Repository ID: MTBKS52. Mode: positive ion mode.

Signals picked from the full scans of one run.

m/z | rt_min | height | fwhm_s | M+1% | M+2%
293.195 | 8.90 | 1.3e1 | 4 | - | -
111.521 | 8.90 | 1.3e1 | 4 | - | -
130.969 | 8.95 | 5.8e1 | 18 | - | -
241.881 | 8.96 | 1.4e1 | 4 | - | -
114.972 | 8.96 | 1.4e1 | 6 | - | -
130.008 | 8.97 | 2.0e1 | 6 | - | -
112.962 | 8.97 | 1.2e1 | 10 | - | -
139.990 | 8.98 | 1.8e1 | 4 | - | -
297.222 | 8.99 | 2.9e1 | 3 | - | -
100.512 | 8.99 | 2.0e1 | 19 | - | -
141.962 | 9.00 | 4.4e1 | 13 | - | -
102.015 | 9.00 | 1.2e1 | 3 | - | -
279.222 | 9.01 | 2.8e1 | 5 | - | -
169.979 | 9.02 | 1.8e1 | 6 | - | -
241.875 | 9.02 | 1.6e1 | 4 | - | -
111.984 | 9.03 | 1.8e1 | 4 | - | -
128.954 | 9.04 | 4.5e1 | 49 | - | -
145.930 | 9.05 | 1.7e1 | 5 | - | -
158.004 | 9.06 | 3.3e1 | 9 | - | -
130.010 | 9.06 | 1.8e1 | 18 | - | -
143.958 | 9.06 | 1.7e1 | 6 | - | -
115.965 | 9.06 | 1.5e1 | 3 | - | -
100.515 | 9.07 | 1.7e1 | 5 | - | -
115.971 | 9.07 | 2.0e1 | 4 | - | -
159.965 | 9.07 | 1.3e1 | 4 | - | -
487.072 | 9.09 | 5.2e1 | 5 | - | -
440.062 | 9.09 | 2.8e1 | 5 | - | -
482.082 | 9.09 | 1.5e1 | 5 | - | -
127.045 | 9.09 | 1.5e1 | 8 | - | -
425.110 | 9.10 | 7.3e1 | 6 | - | -
486.067 | 9.10 | 7.3e1 | 5 | - | -
147.065 | 9.10 | 3.3e1 | 4 | - | -
724.156 | 9.10 | 2.5e1 | 3 | - | -
811.253 | 9.10 | 2.1e1 | 6 | - | -
441.073 | 9.10 | 1.6e1 | 3 | - | -
826.196 | 9.11 | 6.6e1 | 3 | - | -
488.229 | 9.11 | 5.1e1 | 7 | - | -
129.056 | 9.11 | 2.2e1 | 3 | - | -
295.064 | 9.11 | 2.0e1 | 2 | - | -
824.172 | 9.11 | 1.3e1 | 4 | - | -
